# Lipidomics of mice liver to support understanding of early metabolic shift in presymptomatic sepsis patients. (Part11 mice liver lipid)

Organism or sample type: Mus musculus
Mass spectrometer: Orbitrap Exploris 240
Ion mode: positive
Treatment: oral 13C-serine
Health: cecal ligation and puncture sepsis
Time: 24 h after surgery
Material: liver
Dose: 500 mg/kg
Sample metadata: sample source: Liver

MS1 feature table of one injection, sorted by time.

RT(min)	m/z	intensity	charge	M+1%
2.22	408.309	3.3e5	-	-
2.23	431.384	7.0e5	1	25
2.23	459.416	5.9e5	1	32
2.23	355.070	4.2e5	1	23
2.23	445.400	2.9e5	1	30
2.23	411.182	2.5e5	1	30
2.23	343.194	2.3e5	-	-
2.23	424.283	1.6e5	-	-
2.23	226.180	1.3e5	-	-
2.24	617.399	3.0e5	1	34
2.24	354.285	1.4e5	-	-
2.24	541.142	1.2e5	-	-
2.24	476.217	1.2e5	1	35
2.25	484.417	1.6e5	-	-
2.26	540.124	2.0e5	1	35
2.27	523.097	1.5e5	1	41
2.30	538.387	4.8e5	1	33
2.33	725.278	2.0e5	1	60
2.35	424.415	2.9e5	1	29
2.37	371.241	2.1e5	1	19
2.37	517.140	1.6e5	1	23
2.38	387.182	1.2e5	-	-
2.40	643.414	2.0e5	1	35
2.42	431.385	4.5e5	1	24
2.42	459.416	3.6e5	1	23
2.42	429.089	2.7e5	1	38
2.42	582.208	2.5e5	1	45
2.42	445.400	1.4e5	1	29
2.42	447.100	1.3e5	1	32
2.43	228.196	2.9e5	1	14
2.46	484.436	2.0e5	1	29
2.49	678.471	1.9e5	1	39
2.58	547.403	3.1e5	1	34
2.58	474.313	2.0e5	1	31
2.58	519.371	1.4e5	1	36
2.59	469.082	2.7e5	1	34
2.59	447.100	2.0e5	1	45
2.59	429.089	1.4e5	1	40
2.59	464.126	1.3e5	1	40
2.64	410.399	4.8e5	1	31
2.65	627.419	3.3e5	1	38
2.67	328.321	3.7e5	1	19
2.71	456.405	3.5e5	1	30
2.72	530.376	1.8e5	1	40
2.77	482.421	3.0e5	1	34
2.79	552.403	6.2e5	1	34
2.80	455.334	1.9e5	1	29
2.80	415.342	1.5e5	1	26
2.81	343.263	1.9e5	1	25
2.90	288.922	2.5e5	-	-
2.90	232.928	2.3e5	-	-
2.91	224.062	1.3e6	-	-
2.91	241.074	7.6e5	-	-
2.91	684.257	7.6e5	-	-
2.91	225.043	5.4e5	-	-
2.91	297.083	5.2e5	-	-
2.91	227.451	3.7e5	-	-
2.91	672.205	3.4e5	-	-
2.92	389.112	1.1e6	1	34
2.92	225.060	1.0e6	-	-
2.92	642.210	9.7e5	1	51
2.92	655.205	6.5e5	-	-
2.92	685.258	6.0e5	1	52
2.92	299.062	5.0e5	-	-
2.93	203.086	1.2e6	-	-
2.93	438.378	3.3e5	-	-
2.93	482.422	2.9e5	-	-
2.93	248.059	2.4e5	-	-
2.93	528.410	2.3e5	-	-
2.94	454.389	4.2e5	-	-
2.94	350.892	3.2e5	-	-
2.96	300.145	3.8e5	-	-
2.99	312.362	3.6e5	1	22
2.99	282.905	3.4e5	-	-
2.99	798.699	1.2e5	-	-
3.00	511.255	1.3e5	-	-
3.01	747.592	4.1e5	1	49
3.01	443.268	4.0e5	1	21
3.01	763.566	1.5e5	-	-
3.01	770.668	1.5e5	-	-
3.02	371.240	4.2e5	1	18
3.02	515.329	2.9e5	1	31
3.02	236.168	2.3e5	-	-
3.03	588.418	3.2e5	1	43
3.03	214.918	3.2e5	-	-
3.03	614.142	1.6e5	-	-
3.03	493.140	1.3e5	-	-
3.03	560.386	1.2e5	1	35
3.10	319.263	4.8e5	1	21
3.12	595.208	2.7e5	-	-
3.12	591.462	1.8e5	1	38
3.12	495.230	1.6e5	-	-
3.13	785.549	3.0e5	1	37
3.13	847.511	2.5e5	-	-
3.13	350.254	1.9e5	-	-
3.13	370.368	1.8e5	-	-
3.13	424.363	1.7e5	-	-
3.13	533.238	1.6e5	-	-
3.13	861.532	1.4e5	-	-
3.13	470.368	1.4e5	-	-
